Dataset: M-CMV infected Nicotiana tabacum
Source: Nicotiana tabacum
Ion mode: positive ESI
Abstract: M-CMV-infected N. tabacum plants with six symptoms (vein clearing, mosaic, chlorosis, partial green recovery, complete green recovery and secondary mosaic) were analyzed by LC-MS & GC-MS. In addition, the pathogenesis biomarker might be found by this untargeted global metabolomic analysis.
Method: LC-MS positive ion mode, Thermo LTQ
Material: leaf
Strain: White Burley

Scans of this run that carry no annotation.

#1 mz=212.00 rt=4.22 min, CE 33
> 193.11 ... 13
> 194.03 ... 58
> 195.06 ... 999

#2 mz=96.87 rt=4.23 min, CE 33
> 68.97 ... 7
> 96.88 ... 999

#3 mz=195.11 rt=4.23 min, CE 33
> 132.92 ... 64
> 133.94 ... 999
> 134.99 ... 280

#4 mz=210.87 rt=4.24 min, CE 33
> 134.99 ... 76
> 147.96 ... 58
> 149.05 ... 168
> 164.02 ... 101
> 164.98 ... 79
> 169.09 ... 55
> 175.12 ... 56
> 178.01 ... 820
> 179.06 ... 168
> 183.21 ... 85
> 192.12 ... 463
> 192.95 ... 999
> 194.06 ... 850
> 195.97 ... 65

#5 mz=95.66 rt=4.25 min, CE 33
> 94.88 ... 556
> 95.90 ... 999

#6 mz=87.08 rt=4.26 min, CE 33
> 68.95 ... 7
> 86.94 ... 999

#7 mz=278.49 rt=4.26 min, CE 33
> 90.84 ... 42
> 104.97 ... 41
> 116.96 ... 57
> 149.03 ... 999
> 155.17 ... 35
> 190.98 ... 36
> 204.45 ... 302
> 205.06 ... 709
> 223.01 ... 55
> 233.18 ... 283
> 234.22 ... 68
> 260.09 ... 11
> 261.02 ... 58

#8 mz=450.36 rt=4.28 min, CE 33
> 433.30 ... 999
> 434.46 ... 10

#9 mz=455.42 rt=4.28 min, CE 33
> 239.14 ... 59
> 257.30 ... 70
> 293.38 ... 125
> 311.26 ... 43
> 327.19 ... 999
> 328.26 ... 110
> 364.12 ... 60
> 367.31 ... 108
> 385.25 ... 102
> 411.39 ... 344
> 412.28 ... 61
> 419.01 ... 50
> 436.52 ... 40
> 437.53 ... 172

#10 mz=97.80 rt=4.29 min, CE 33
> 54.97 ... 12
> 68.88 ... 13
> 70.07 ... 11
> 97.88 ... 999

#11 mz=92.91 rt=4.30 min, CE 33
> 60.96 ... 42
> 74.04 ... 5
> 74.92 ... 12
> 93.04 ... 999

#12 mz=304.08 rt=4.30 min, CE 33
> 111.05 ... 21
> 198.95 ... 193
> 272.02 ... 10
> 285.10 ... 55
> 286.79 ... 999

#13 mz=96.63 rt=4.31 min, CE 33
> 95.92 ... 999
> 96.87 ... 726

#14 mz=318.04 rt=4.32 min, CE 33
> 145.06 ... 38
> 164.28 ... 30
> 166.96 ... 119
> 185.12 ... 784
> 229.12 ... 41
> 247.26 ... 616
> 265.04 ... 914
> 271.08 ... 39
> 283.12 ... 999
> 285.28 ... 37
> 289.10 ... 67
> 299.32 ... 124
> 300.21 ... 140
> 301.23 ... 106

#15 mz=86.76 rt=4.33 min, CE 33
> 85.87 ... 835
> 86.86 ... 999

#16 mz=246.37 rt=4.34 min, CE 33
> 88.01 ... 136
> 101.90 ... 112
> 105.96 ... 165
> 202.21 ... 49
> 228.24 ... 999
> 229.28 ... 156

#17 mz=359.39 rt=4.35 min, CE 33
> 312.21 ... 117
> 313.22 ... 999
> 314.27 ... 168
> 315.32 ... 11
> 316.33 ... 56
> 317.36 ... 265
> 318.40 ... 38
> 341.23 ... 11

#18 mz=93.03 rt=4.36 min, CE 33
> 60.96 ... 49
> 74.10 ... 17
> 75.07 ... 12
> 90.86 ... 12
> 92.91 ... 999

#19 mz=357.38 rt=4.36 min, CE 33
> 184.94 ... 314
> 195.26 ... 397
> 265.24 ... 64
> 285.35 ... 65
> 303.05 ... 66
> 311.11 ... 300
> 312.24 ... 999
> 316.34 ... 191
> 320.67 ... 96
> 321.38 ... 105
> 325.43 ... 96
> 338.16 ... 172
> 339.22 ... 487
> 340.21 ... 177

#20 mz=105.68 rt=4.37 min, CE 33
> 58.92 ... 10
> 59.96 ... 20
> 72.87 ... 21
> 87.03 ... 29
> 88.02 ... 86
> 88.90 ... 12
> 106.03 ... 999

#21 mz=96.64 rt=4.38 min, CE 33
> 69.02 ... 19
> 96.91 ... 999

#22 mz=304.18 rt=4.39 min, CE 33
> 111.02 ... 22
> 199.09 ... 245
> 255.08 ... 15
> 269.25 ... 42
> 271.10 ... 11
> 272.09 ... 11
> 273.06 ... 17
> 285.21 ... 51
> 286.39 ... 278
> 287.01 ... 999

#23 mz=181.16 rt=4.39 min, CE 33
> 94.96 ... 24
> 106.88 ... 29
> 121.18 ... 23
> 132.01 ... 32
> 132.95 ... 610
> 133.95 ... 999
> 135.03 ... 428
> 135.98 ... 34
> 138.96 ... 30
> 145.11 ... 29
> 149.01 ... 45
> 161.91 ... 43
> 163.05 ... 424
> 164.05 ... 59

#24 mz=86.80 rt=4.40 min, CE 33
> 58.93 ... 5
> 69.03 ... 12
> 86.84 ... 999

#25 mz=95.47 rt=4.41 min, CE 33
> 67.00 ... 5
> 95.77 ... 999

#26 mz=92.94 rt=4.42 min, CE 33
> 60.66 ... 18
> 73.95 ... 11
> 74.93 ... 22
> 93.05 ... 999

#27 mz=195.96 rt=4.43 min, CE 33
> 134.01 ... 39
> 134.96 ... 18
> 149.09 ... 11
> 150.07 ... 10
> 161.01 ... 10
> 163.13 ... 289
> 163.91 ... 999
> 167.08 ... 25
> 177.03 ... 65
> 178.00 ... 79
> 179.06 ... 39
> 180.97 ... 16
> 181.76 ... 46

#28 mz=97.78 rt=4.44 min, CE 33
> 68.82 ... 22
> 97.97 ... 999

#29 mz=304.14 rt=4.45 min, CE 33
> 110.81 ... 18
> 199.18 ... 176
> 271.07 ... 11
> 275.26 ... 14
> 276.31 ... 14
> 285.40 ... 127
> 286.84 ... 999

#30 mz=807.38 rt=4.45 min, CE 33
> 522.24 ... 15
> 595.46 ... 11
> 613.40 ... 280
> 645.38 ... 141
> 652.31 ... 44
> 684.33 ... 46
> 757.56 ... 18
> 775.38 ... 999

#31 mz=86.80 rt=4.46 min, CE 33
> 85.90 ... 789
> 86.96 ... 999

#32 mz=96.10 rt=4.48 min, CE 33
> 94.92 ... 451
> 95.91 ... 999

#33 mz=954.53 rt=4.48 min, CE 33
> 627.39 ... 77
> 628.50 ... 19
> 639.46 ... 104
> 669.43 ... 88
> 760.35 ... 83
> 761.55 ... 19
> 774.59 ... 14
> 790.78 ... 10
> 792.37 ... 999
> 793.47 ... 110
> 831.59 ... 108
> 922.56 ... 67
> 923.56 ... 27

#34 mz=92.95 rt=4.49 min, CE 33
> 60.00 ... 11
> 60.93 ... 51
> 73.66 ... 11
> 75.03 ... 7
> 92.92 ... 999

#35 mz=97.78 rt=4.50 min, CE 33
> 68.92 ... 15
> 69.95 ... 8
> 95.13 ... 9
> 97.94 ... 999

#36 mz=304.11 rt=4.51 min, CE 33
> 111.01 ... 23
> 199.04 ... 249
> 242.99 ... 13
> 257.27 ... 10
> 267.14 ... 17
> 269.26 ... 11
> 271.16 ... 15
> 272.27 ... 12
> 285.19 ... 112
> 286.29 ... 219
> 286.96 ... 999

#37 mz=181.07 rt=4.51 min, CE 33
> 132.06 ... 43
> 133.10 ... 719
> 134.03 ... 999
> 135.09 ... 249
> 136.10 ... 14
> 148.94 ... 46
> 160.98 ... 24
> 161.97 ... 41
> 163.07 ... 341
> 163.98 ... 38

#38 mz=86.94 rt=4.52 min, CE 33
> 85.88 ... 605
> 86.84 ... 999

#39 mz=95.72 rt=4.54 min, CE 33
> 95.01 ... 536
> 95.93 ... 999

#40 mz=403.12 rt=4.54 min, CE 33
> 190.05 ... 216
> 207.98 ... 50
> 216.13 ... 80
> 234.09 ... 739
> 235.01 ... 57
> 313.24 ... 193
> 339.31 ... 47
> 356.33 ... 103
> 357.31 ... 691
> 358.31 ... 136
> 359.24 ... 277
> 384.39 ... 195
> 385.23 ... 999
> 386.17 ... 135

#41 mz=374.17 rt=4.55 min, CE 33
> 217.14 ... 14
> 235.02 ... 182
> 253.10 ... 93
> 321.13 ... 13
> 339.02 ... 96
> 356.50 ... 145
> 357.16 ... 999

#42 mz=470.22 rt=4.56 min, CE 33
> 453.35 ... 999

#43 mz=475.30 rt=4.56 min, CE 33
> 215.16 ... 137
> 317.39 ... 151
> 347.32 ... 325
> 348.50 ... 75
> 386.25 ... 77
> 387.30 ... 106
> 428.23 ... 97
> 431.33 ... 618
> 438.35 ... 89
> 447.87 ... 71
> 454.20 ... 80
> 456.22 ... 307
> 457.37 ... 999
> 458.31 ... 184

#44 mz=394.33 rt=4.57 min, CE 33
> 135.06 ... 10
> 191.12 ... 110
> 209.11 ... 851
> 377.10 ... 999

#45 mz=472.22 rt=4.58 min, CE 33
> 454.26 ... 999
> 455.32 ... 186

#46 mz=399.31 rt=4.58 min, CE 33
> 251.22 ... 99
> 282.44 ... 104
> 309.22 ... 416
> 310.29 ... 150
> 325.21 ... 272
> 338.38 ... 148
> 339.29 ... 623
> 353.25 ... 169
> 355.52 ... 173
> 363.48 ... 109
> 367.49 ... 158
> 380.29 ... 237
> 381.27 ... 999
> 383.85 ... 101

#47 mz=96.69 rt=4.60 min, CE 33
> 54.90 ... 9
> 69.08 ... 15
> 96.98 ... 999

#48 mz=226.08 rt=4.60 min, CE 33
> 209.07 ... 999

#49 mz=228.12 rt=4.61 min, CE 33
> 209.34 ... 31
> 210.17 ... 999
> 211.19 ... 46

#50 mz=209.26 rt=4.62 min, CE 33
> 132.98 ... 159
> 134.01 ... 999
> 134.98 ... 907
> 135.94 ... 143

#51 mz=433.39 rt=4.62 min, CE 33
> 155.25 ... 228
> 256.36 ... 190
> 328.00 ... 223
> 335.97 ... 191
> 375.29 ... 250
> 386.39 ... 327
> 388.14 ... 460
> 389.22 ... 220
> 397.37 ... 249
> 400.27 ... 225
> 401.24 ... 287
> 414.45 ... 374
> 415.44 ... 999
> 416.45 ... 533

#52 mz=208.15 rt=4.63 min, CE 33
> 132.22 ... 11
> 133.03 ... 140
> 133.96 ... 999
> 134.98 ... 251

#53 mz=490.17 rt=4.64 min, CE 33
> 473.30 ... 999

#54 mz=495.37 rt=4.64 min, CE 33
> 255.33 ... 156
> 327.39 ... 310
> 333.50 ... 102
> 345.13 ... 103
> 420.16 ... 181
> 421.30 ... 153
> 448.42 ... 170
> 451.30 ... 123
> 458.45 ... 126
> 460.45 ... 145
> 464.28 ... 118
> 476.70 ... 214
> 477.38 ... 999
> 478.51 ... 237

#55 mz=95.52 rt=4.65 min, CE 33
> 94.89 ... 454
> 95.88 ... 999

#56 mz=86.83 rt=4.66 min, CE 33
> 68.96 ... 6
> 86.88 ... 999

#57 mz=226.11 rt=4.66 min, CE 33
> 158.84 ... 32
> 165.13 ... 23
> 179.10 ... 11
> 193.12 ... 13
> 197.20 ... 11
> 207.08 ... 36
> 208.26 ... 176
> 209.07 ... 999

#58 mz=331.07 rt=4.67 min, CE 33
> 122.00 ... 71
> 163.06 ... 55
> 209.06 ... 54
> 256.76 ... 128
> 257.39 ... 194
> 265.34 ... 55
> 284.22 ... 69
> 287.24 ... 90
> 295.26 ... 147
> 298.36 ... 102
> 301.22 ... 70
> 312.48 ... 450
> 313.30 ... 999
> 314.24 ... 585

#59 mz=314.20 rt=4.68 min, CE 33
> 133.18 ... 84
> 134.07 ... 374
> 135.08 ... 560
> 191.23 ... 75
> 192.13 ... 999
> 193.16 ... 409
> 194.14 ... 29
> 254.23 ... 16
> 281.13 ... 15
> 282.20 ... 53
> 296.33 ... 14

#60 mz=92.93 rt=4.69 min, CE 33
> 60.00 ... 10
> 60.98 ... 38
> 65.09 ... 5
> 93.05 ... 999

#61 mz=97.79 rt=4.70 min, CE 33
> 54.97 ... 27
> 68.99 ... 17
> 97.95 ... 999

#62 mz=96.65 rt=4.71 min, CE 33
> 95.84 ... 999
> 96.88 ... 592

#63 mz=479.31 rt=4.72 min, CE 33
> 203.04 ... 45
> 245.17 ... 73
> 257.22 ... 73
> 261.00 ... 203
> 275.20 ... 999
> 276.19 ... 81
> 299.22 ... 367
> 300.24 ... 62
> 317.30 ... 872
> 318.37 ... 149
> 359.34 ... 43
> 423.25 ... 821
> 424.16 ... 119
> 460.30 ... 28

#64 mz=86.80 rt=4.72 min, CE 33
> 68.99 ... 6
> 86.89 ... 999

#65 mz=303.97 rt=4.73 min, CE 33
> 111.07 ... 33
> 112.97 ... 30
> 134.03 ... 11
> 135.08 ... 10
> 199.10 ... 206
> 247.25 ... 15
> 257.24 ... 11
> 258.24 ... 23
> 267.19 ... 20
> 271.10 ... 28
> 275.23 ... 10
> 285.32 ... 88
> 285.93 ... 20
> 286.83 ... 999

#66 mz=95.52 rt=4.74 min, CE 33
> 94.83 ... 571
> 95.80 ... 999

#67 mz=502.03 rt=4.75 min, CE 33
> 207.36 ... 72
> 213.08 ... 75
> 259.16 ... 70
> 269.25 ... 500
> 287.19 ... 999
> 304.56 ... 111
> 305.34 ... 127
> 339.35 ... 74
> 449.50 ... 107
> 465.65 ... 89
> 469.28 ... 95
> 482.68 ... 84
> 483.49 ... 78
> 484.45 ... 159

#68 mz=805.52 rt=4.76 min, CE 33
> 325.29 ... 18
> 357.35 ... 14
> 458.45 ... 20
> 487.40 ... 20
> 490.42 ... 34
> 519.31 ... 12
> 611.32 ... 794
> 612.38 ... 15
> 643.28 ... 999
> 737.29 ... 17
> 755.56 ... 16
> 772.50 ... 87
> 773.44 ... 988
> 774.52 ... 45

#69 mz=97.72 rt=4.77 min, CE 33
> 54.94 ... 35
> 68.83 ... 22
> 97.84 ... 999

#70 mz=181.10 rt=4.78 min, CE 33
> 109.06 ... 17
> 110.85 ... 50
> 125.07 ... 39
> 132.99 ... 640
> 134.07 ... 999
> 135.03 ... 293
> 137.18 ... 16
> 144.96 ... 55
> 148.96 ... 40
> 152.99 ... 54
> 161.03 ... 29
> 162.19 ... 73
> 163.09 ... 440
> 164.17 ... 32

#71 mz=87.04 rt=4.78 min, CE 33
> 85.94 ... 831
> 86.89 ... 999

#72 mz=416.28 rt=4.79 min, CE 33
> 119.07 ... 97
> 131.04 ... 15
> 145.17 ... 21
> 147.14 ... 12
> 159.12 ... 91
> 173.18 ... 77
> 201.16 ... 627
> 203.22 ... 160
> 219.14 ... 529
> 363.39 ... 16
> 380.45 ... 18
> 381.07 ... 193
> 397.52 ... 225
> 398.21 ... 999

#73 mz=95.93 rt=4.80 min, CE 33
> 94.95 ... 518
> 95.90 ... 999

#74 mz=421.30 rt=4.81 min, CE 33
> 185.01 ... 330
> 203.00 ... 373
> 209.26 ... 340
> 237.15 ... 299
> 284.24 ... 162
> 331.19 ... 219
> 372.22 ... 121
> 374.23 ... 157
> 385.32 ... 415
> 387.01 ... 656
> 389.64 ... 158
> 402.26 ... 355
> 403.34 ... 999
> 404.30 ... 368

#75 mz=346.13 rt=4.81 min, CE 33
> 155.04 ... 30
> 173.04 ... 120
> 195.06 ... 164
> 213.01 ... 999
> 235.18 ... 34
> 257.25 ... 29
> 275.29 ... 576
> 293.23 ... 632
> 311.05 ... 370
> 328.29 ... 13

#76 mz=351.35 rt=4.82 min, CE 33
> 235.09 ... 413
> 236.03 ... 29
> 253.21 ... 152
> 254.30 ... 24
> 281.22 ... 485
> 282.15 ... 68
> 315.36 ... 83
> 316.38 ... 12
> 319.30 ... 19
> 333.23 ... 999
> 334.39 ... 149

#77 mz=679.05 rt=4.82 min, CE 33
> 235.26 ... 17
> 315.25 ... 45
> 333.21 ... 102
> 351.17 ... 999
> 385.22 ... 35
> 514.46 ... 22
> 515.41 ... 34
> 516.24 ... 42
> 517.53 ... 33
> 563.55 ... 33
> 633.56 ... 45
> 643.53 ... 31
> 660.98 ... 43
> 661.68 ... 86

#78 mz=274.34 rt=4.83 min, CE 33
> 88.01 ... 100
> 101.93 ... 75
> 106.01 ... 118
> 119.11 ... 29
> 133.03 ... 35
> 145.09 ... 31
> 147.22 ... 59
> 159.02 ... 56
> 173.15 ... 40
> 229.20 ... 30
> 230.22 ... 43
> 239.27 ... 72
> 256.31 ... 999
> 257.30 ... 329

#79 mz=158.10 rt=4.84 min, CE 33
> 56.96 ... 22
> 90.83 ... 26
> 101.86 ... 776
> 102.85 ... 27
> 116.08 ... 50
> 139.01 ... 35
> 140.01 ... 17
> 140.92 ... 18
> 158.12 ... 999

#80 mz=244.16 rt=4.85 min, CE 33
> 226.25 ... 999

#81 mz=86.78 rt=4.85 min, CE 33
> 68.98 ... 5
> 86.95 ... 999

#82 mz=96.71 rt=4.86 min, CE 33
> 95.76 ... 999
> 96.91 ... 655

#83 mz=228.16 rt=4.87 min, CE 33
> 95.03 ... 38
> 97.05 ... 30
> 108.98 ... 35
> 110.85 ... 21
> 119.06 ... 23
> 129.08 ... 22
> 133.19 ... 24
> 147.06 ... 23
> 151.10 ... 35
> 159.08 ... 30
> 175.05 ... 556
> 193.16 ... 999
> 210.09 ... 416
> 211.09 ... 809

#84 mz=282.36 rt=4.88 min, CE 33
> 250.15 ... 999
> 251.15 ... 143

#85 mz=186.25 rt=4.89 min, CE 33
> 56.89 ... 884
> 70.86 ... 999
> 84.95 ... 612
> 99.08 ... 70
> 109.82 ... 118
> 112.74 ... 45
> 151.04 ... 33
> 153.04 ... 51
> 154.03 ... 79
> 157.19 ... 35
> 167.11 ... 194
> 168.25 ... 160
> 169.09 ... 284
> 186.27 ... 32

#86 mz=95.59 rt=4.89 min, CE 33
> 94.87 ... 643
> 95.97 ... 999

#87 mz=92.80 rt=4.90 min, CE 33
> 60.84 ... 55
> 92.94 ... 999

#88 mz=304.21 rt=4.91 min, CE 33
> 111.04 ... 17
> 122.09 ... 28
> 199.06 ... 170
> 245.29 ... 20
> 257.29 ... 17
> 259.33 ... 18
> 267.36 ... 38
> 268.12 ... 23
> 269.27 ... 18
> 271.08 ... 19
> 273.20 ... 34
> 285.31 ... 249
> 286.11 ... 53
> 286.86 ... 999

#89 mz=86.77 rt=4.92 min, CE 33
> 68.99 ... 7
> 80.87 ... 1
> 86.84 ... 999

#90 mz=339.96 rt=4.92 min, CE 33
> 241.25 ... 77
> 278.37 ... 112
> 279.28 ... 74
> 302.28 ... 284
> 303.27 ... 523
> 304.28 ... 160
> 305.21 ... 155
> 307.08 ... 197
> 308.26 ... 76
> 320.57 ... 267
> 321.41 ... 999
> 322.43 ... 473
> 323.16 ... 248
> 324.50 ... 93

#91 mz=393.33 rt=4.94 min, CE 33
> 361.36 ... 999
> 362.35 ... 174
